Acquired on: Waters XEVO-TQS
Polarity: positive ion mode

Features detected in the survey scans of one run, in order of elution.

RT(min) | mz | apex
1.68 | 283.075 | 8.2e6
1.68 | 283.523 | 4.4e6
1.68 | 178.572 | 3.6e6
1.68 | 112.804 | 3.6e6
1.68 | 129.967 | 2.9e6
1.68 | 300.299 | 2.7e6
1.68 | 130.095 | 2.6e6
1.68 | 166.789 | 2.3e6
1.72 | 149.691 | 3.8e6
1.72 | 128.942 | 3.4e6
1.72 | 97.114 | 3.1e6
1.72 | 181.966 | 3.1e6
1.72 | 149.563 | 3.1e6
1.72 | 97.242 | 2.8e6
1.72 | 179.020 | 2.7e6
1.72 | 280.386 | 2.5e6
1.72 | 103.711 | 2.0e6
1.75 | 195.221 | 1.0e7
1.75 | 194.773 | 1.0e7
1.75 | 194.837 | 9.1e6
1.75 | 195.029 | 8.4e6
1.75 | 195.093 | 8.2e6
1.75 | 195.157 | 8.0e6
1.75 | 195.285 | 7.9e6
1.75 | 194.901 | 7.3e6
1.75 | 194.645 | 6.8e6
1.75 | 194.709 | 6.5e6
1.75 | 223.973 | 6.5e6
1.75 | 194.965 | 6.3e6
1.75 | 195.349 | 4.8e6
1.75 | 111.972 | 4.2e6
1.75 | 126.125 | 3.9e6
1.75 | 112.100 | 3.9e6
1.75 | 149.627 | 3.9e6
1.75 | 178.892 | 3.8e6
1.75 | 181.838 | 3.0e6
1.75 | 124.204 | 3.0e6
1.75 | 111.908 | 2.9e6
1.75 | 84.882 | 2.8e6
1.75 | 112.740 | 2.8e6
1.75 | 112.676 | 2.5e6
1.75 | 167.237 | 2.3e6
1.78 | 343.967 | 2.1e7
1.78 | 344.287 | 2.1e7
1.78 | 344.031 | 2.0e7
1.78 | 344.351 | 1.9e7
1.78 | 344.095 | 1.9e7
1.78 | 344.159 | 1.9e7
1.78 | 344.223 | 1.9e7
1.78 | 343.903 | 1.8e7
1.78 | 343.839 | 1.6e7
1.78 | 327.576 | 8.7e6
1.78 | 327.512 | 8.1e6
1.78 | 328.024 | 5.2e6
1.78 | 328.280 | 5.0e6
1.78 | 327.896 | 4.6e6
1.78 | 327.768 | 4.5e6
1.78 | 327.960 | 4.0e6
1.78 | 328.152 | 3.9e6
1.78 | 129.263 | 2.9e6
1.78 | 251.635 | 2.9e6
1.78 | 121.962 | 2.3e6
1.82 | 131.312 | 1.4e7
1.82 | 131.376 | 9.7e6
1.82 | 150.267 | 3.6e6
1.82 | 131.440 | 3.5e6
1.82 | 100.829 | 3.4e6
1.82 | 97.178 | 2.4e6
1.82 | 223.204 | 2.3e6
1.82 | 142.903 | 2.2e6
1.85 | 167.045 | 3.5e6
1.85 | 126.253 | 3.3e6
1.85 | 127.854 | 3.3e6
1.89 | 111.267 | 7.4e6
1.89 | 111.203 | 6.9e6
1.89 | 96.986 | 4.1e6
1.89 | 150.908 | 3.4e6
1.89 | 96.922 | 3.1e6
1.89 | 166.917 | 3.1e6
1.89 | 128.174 | 2.8e6
1.89 | 84.626 | 2.7e6
1.89 | 161.410 | 2.6e6
1.89 | 85.139 | 2.6e6
1.89 | 127.918 | 2.3e6
1.92 | 84.818 | 4.4e6
1.92 | 191.891 | 3.3e6
1.92 | 401.208 | 3.3e6
1.95 | 110.755 | 9.1e6
1.95 | 370.987 | 8.6e6
1.95 | 371.051 | 8.5e6
1.95 | 110.819 | 7.3e6
1.95 | 110.627 | 6.4e6
1.95 | 110.563 | 5.6e6
1.95 | 191.955 | 5.1e6
1.95 | 192.276 | 5.0e6
1.95 | 192.019 | 4.1e6
1.95 | 223.653 | 4.1e6
1.95 | 192.340 | 3.9e6
1.95 | 128.494 | 3.8e6
1.95 | 150.972 | 3.7e6
1.95 | 177.291 | 3.6e6
1.95 | 182.094 | 3.2e6
1.95 | 191.699 | 3.0e6
1.95 | 128.238 | 2.6e6
1.95 | 400.824 | 2.3e6
1.99 | 121.642 | 3.6e6
1.99 | 223.333 | 3.1e6
1.99 | 103.583 | 3.0e6
2.02 | 191.763 | 4.1e6
2.02 | 462.288 | 4.0e6
2.02 | 192.083 | 4.0e6
2.02 | 462.032 | 3.9e6
2.02 | 192.212 | 3.5e6
2.02 | 196.246 | 2.9e6
2.02 | 176.715 | 2.8e6
2.02 | 103.647 | 2.7e6
2.02 | 173.961 | 2.6e6
2.02 | 138.869 | 2.1e6
2.02 | 105.888 | 1.9e6
2.06 | 233.642 | 7.2e6
2.06 | 112.676 | 4.2e6
2.06 | 239.021 | 3.7e6
2.06 | 121.770 | 3.4e6
2.06 | 179.148 | 3.4e6
2.06 | 112.612 | 3.1e6
2.06 | 133.873 | 3.0e6
2.06 | 133.938 | 2.5e6
2.06 | 223.140 | 2.3e6
2.09 | 86.932 | 7.3e6
2.09 | 112.997 | 6.9e6
2.09 | 86.996 | 6.6e6
2.09 | 87.060 | 5.9e6
2.09 | 86.868 | 5.9e6
2.09 | 86.804 | 5.8e6
2.09 | 113.125 | 5.0e6
2.09 | 223.717 | 4.9e6
2.09 | 113.189 | 4.7e6
2.09 | 112.164 | 4.5e6
2.09 | 113.061 | 4.4e6
2.09 | 113.253 | 4.3e6
2.09 | 112.804 | 4.3e6
2.09 | 111.972 | 4.2e6
2.09 | 87.188 | 4.2e6
2.09 | 112.868 | 4.1e6
2.09 | 112.740 | 3.9e6
2.09 | 112.228 | 3.8e6
2.09 | 113.381 | 3.6e6
2.09 | 100.701 | 2.4e6
2.12 | 122.090 | 4.5e6
2.12 | 112.932 | 4.2e6
2.12 | 122.154 | 3.6e6
2.16 | 234.026 | 7.5e6
2.16 | 233.386 | 4.7e6
2.16 | 103.967 | 4.6e6
2.16 | 113.765 | 3.9e6
2.16 | 122.218 | 3.3e6
2.16 | 101.149 | 3.3e6
2.16 | 104.159 | 3.0e6
2.19 | 145.272 | 2.5e7
2.19 | 193.748 | 8.7e6
2.19 | 149.243 | 8.2e6
2.19 | 148.730 | 8.0e6
2.19 | 148.859 | 7.6e6
2.19 | 148.794 | 7.4e6
2.19 | 193.684 | 7.3e6
2.19 | 149.115 | 6.3e6
2.19 | 149.307 | 5.9e6
2.19 | 148.666 | 5.7e6
2.19 | 148.602 | 5.6e6
2.19 | 149.755 | 4.0e6
2.19 | 195.413 | 2.9e6
2.19 | 178.956 | 2.7e6
2.19 | 282.883 | 2.6e6
2.19 | 222.692 | 2.5e6
2.23 | 145.208 | 3.1e7
2.23 | 145.336 | 1.6e7
2.23 | 194.261 | 1.2e7
2.23 | 194.325 | 1.1e7
2.23 | 193.941 | 9.5e6
2.23 | 194.389 | 9.0e6
2.23 | 193.620 | 7.8e6
2.23 | 148.987 | 7.6e6
2.23 | 148.923 | 6.9e6
2.23 | 194.453 | 6.8e6
2.23 | 149.051 | 5.9e6
2.23 | 148.538 | 5.9e6
2.23 | 193.556 | 4.7e6
2.23 | 194.517 | 4.0e6
2.23 | 103.839 | 3.7e6
2.23 | 239.277 | 3.5e6
2.26 | 194.133 | 1.5e7
2.26 | 194.069 | 1.3e7
2.26 | 194.197 | 1.3e7
2.26 | 147.258 | 1.2e7
2.26 | 193.876 | 1.2e7
2.26 | 194.005 | 1.2e7
2.26 | 193.812 | 1.0e7
2.26 | 111.011 | 9.1e6
2.26 | 110.883 | 8.9e6
2.26 | 234.154 | 8.6e6
2.26 | 234.218 | 8.4e6
2.26 | 233.962 | 7.9e6
2.26 | 233.834 | 7.7e6
2.26 | 149.179 | 7.6e6
2.26 | 110.691 | 6.9e6
2.26 | 111.075 | 6.7e6
2.26 | 233.514 | 6.2e6
2.26 | 194.581 | 4.3e6
2.26 | 148.474 | 3.9e6
2.26 | 238.765 | 3.3e6
2.26 | 181.902 | 3.1e6
2.26 | 237.356 | 2.7e6
2.26 | 221.091 | 2.6e6
2.29 | 145.016 | 3.9e7
2.29 | 144.888 | 3.8e7
2.29 | 144.504 | 3.1e7
2.29 | 144.440 | 2.6e7
2.29 | 146.809 | 1.8e7
2.29 | 146.873 | 1.8e7
2.29 | 147.065 | 1.8e7
2.29 | 233.706 | 7.7e6
2.29 | 594.366 | 7.0e6
2.29 | 217.249 | 5.1e6
2.29 | 217.185 | 4.7e6
2.29 | 145.465 | 4.4e6
2.29 | 217.313 | 4.3e6
2.29 | 237.868 | 3.4e6
2.29 | 182.222 | 3.0e6
2.29 | 221.283 | 2.9e6
2.29 | 199.255 | 2.9e6
2.29 | 147.450 | 2.6e6
2.29 | 145.593 | 2.5e6
2.29 | 222.948 | 2.4e6
2.33 | 144.824 | 4.1e7
2.33 | 144.760 | 3.8e7
2.33 | 144.632 | 3.7e7
2.33 | 144.568 | 3.3e7
2.33 | 145.400 | 8.7e6
2.33 | 216.737 | 5.9e6
2.33 | 104.031 | 5.5e6
2.33 | 217.121 | 5.5e6
2.33 | 216.929 | 5.3e6
2.33 | 216.673 | 5.1e6
2.33 | 145.977 | 4.2e6
2.33 | 129.199 | 3.8e6
2.33 | 113.317 | 3.8e6
2.33 | 103.711 | 3.4e6
2.33 | 237.484 | 3.4e6
2.33 | 145.849 | 3.3e6
2.33 | 145.913 | 3.3e6
2.33 | 220.835 | 3.1e6
2.33 | 199.384 | 2.6e6
2.33 | 172.937 | 2.5e6
2.33 | 198.999 | 2.1e6
2.36 | 144.952 | 3.9e7
2.36 | 145.144 | 3.5e7
2.36 | 130.672 | 1.6e7
2.36 | 147.194 | 1.6e7
2.36 | 130.736 | 1.5e7
2.36 | 130.800 | 1.4e7
2.36 | 130.608 | 1.3e7
2.36 | 130.543 | 1.3e7
2.36 | 227.239 | 9.4e6
2.36 | 227.495 | 8.4e6
2.36 | 216.801 | 8.2e6
2.36 | 233.770 | 7.6e6
2.36 | 233.898 | 7.2e6
2.36 | 216.865 | 6.6e6
2.36 | 227.559 | 6.6e6
2.36 | 235.499 | 6.5e6
2.36 | 233.578 | 6.3e6
2.36 | 147.386 | 6.2e6
2.36 | 216.993 | 6.0e6
2.36 | 217.057 | 5.2e6
2.36 | 216.609 | 4.8e6
2.36 | 235.371 | 4.2e6
2.36 | 130.415 | 4.0e6
2.36 | 222.820 | 3.4e6
2.36 | 238.893 | 3.2e6
2.36 | 113.189 | 2.8e6
2.36 | 179.212 | 2.7e6
2.40 | 144.696 | 3.6e7
2.40 | 147.001 | 1.9e7
2.40 | 146.745 | 1.8e7
2.40 | 146.937 | 1.8e7
2.40 | 146.617 | 1.7e7
2.40 | 146.553 | 1.6e7
2.40 | 147.322 | 8.2e6
2.40 | 130.095 | 7.6e6
2.40 | 130.159 | 5.9e6
2.40 | 226.662 | 5.5e6
2.40 | 121.962 | 4.4e6
2.40 | 129.711 | 3.8e6
2.40 | 146.105 | 3.5e6
2.40 | 150.395 | 3.0e6
2.40 | 238.957 | 3.0e6
2.40 | 223.717 | 2.9e6
2.40 | 145.529 | 2.8e6
2.40 | 145.657 | 2.8e6
2.40 | 223.140 | 2.7e6
2.43 | 145.080 | 3.6e7
2.43 | 146.681 | 1.9e7
2.43 | 146.425 | 1.1e7
2.43 | 144.376 | 1.0e7
2.43 | 235.563 | 7.0e6
2.43 | 235.435 | 6.4e6
2.43 | 130.351 | 6.1e6
2.43 | 280.193 | 5.7e6
2.43 | 129.903 | 5.3e6
2.43 | 130.031 | 5.3e6
2.43 | 129.967 | 4.5e6
2.43 | 129.775 | 4.3e6
2.43 | 129.839 | 4.1e6
2.43 | 130.287 | 3.8e6
2.43 | 237.612 | 3.5e6
2.43 | 145.785 | 2.5e6
2.43 | 112.164 | 2.4e6
2.46 | 131.184 | 1.7e7
2.46 | 131.120 | 1.6e7
2.46 | 131.056 | 1.6e7
2.46 | 131.248 | 1.5e7
2.46 | 131.312 | 1.4e7
2.46 | 131.376 | 1.3e7
2.46 | 131.440 | 7.8e6
2.46 | 130.223 | 7.3e6
2.46 | 104.095 | 4.3e6
2.46 | 237.804 | 3.5e6
2.46 | 283.267 | 3.0e6
2.46 | 146.169 | 2.7e6
2.46 | 124.075 | 2.6e6
2.46 | 283.139 | 2.6e6
2.46 | 236.844 | 2.5e6
2.50 | 130.928 | 1.4e7
2.50 | 130.992 | 1.2e7
2.50 | 130.864 | 1.2e7
2.50 | 234.282 | 3.3e6
2.50 | 235.051 | 2.9e6
2.50 | 122.282 | 2.5e6
2.50 | 194.709 | 2.5e6
2.53 | 163.267 | 5.2e6
2.53 | 162.755 | 3.8e6
2.53 | 121.834 | 3.8e6
2.53 | 103.903 | 3.7e6
2.53 | 112.100 | 3.2e6
2.53 | 237.996 | 3.2e6
2.53 | 122.154 | 3.1e6
2.53 | 238.829 | 3.1e6
2.53 | 112.997 | 3.0e6
2.53 | 220.643 | 2.9e6
2.53 | 162.627 | 2.9e6
2.53 | 176.587 | 2.6e6
2.53 | 100.701 | 1.9e6
2.57 | 283.075 | 4.3e6
2.57 | 162.947 | 4.0e6
2.57 | 103.775 | 3.0e6
2.57 | 121.642 | 2.9e6
2.57 | 162.691 | 2.7e6
2.57 | 124.011 | 2.5e6
2.57 | 158.272 | 2.3e6
2.60 | 163.011 | 4.2e6
2.60 | 236.972 | 3.4e6
2.60 | 112.036 | 3.3e6
2.60 | 182.286 | 3.3e6
2.60 | 121.706 | 3.1e6
2.60 | 123.947 | 2.8e6
2.60 | 181.838 | 2.7e6
2.60 | 123.883 | 2.2e6
2.63 | 233.450 | 4.6e6
2.63 | 113.189 | 3.1e6
2.63 | 145.721 | 2.9e6
2.63 | 163.203 | 2.9e6
2.63 | 179.020 | 2.8e6
2.63 | 101.149 | 2.5e6
2.67 | 134.258 | 3.0e6
2.67 | 221.027 | 3.0e6
2.67 | 237.164 | 2.8e6
2.67 | 237.548 | 2.8e6
2.70 | 146.361 | 3.4e6
2.70 | 117.864 | 3.0e6
2.74 | 130.992 | 1.7e7
2.74 | 130.800 | 1.5e7
2.74 | 131.120 | 8.9e6
2.74 | 198.807 | 3.1e6
2.74 | 199.127 | 3.0e6
2.74 | 234.346 | 2.9e6
2.74 | 181.774 | 2.6e6
2.74 | 117.736 | 2.5e6
2.74 | 237.292 | 2.3e6
2.74 | 221.219 | 2.2e6
2.74 | 139.189 | 2.0e6
2.77 | 147.130 | 1.7e7
2.77 | 234.090 | 7.9e6
2.77 | 128.494 | 4.1e6
2.77 | 238.060 | 3.4e6
2.77 | 176.715 | 3.4e6
2.77 | 236.651 | 2.7e6
2.77 | 122.346 | 2.7e6
2.77 | 234.987 | 2.5e6
2.77 | 221.283 | 2.3e6
2.77 | 133.873 | 2.3e6
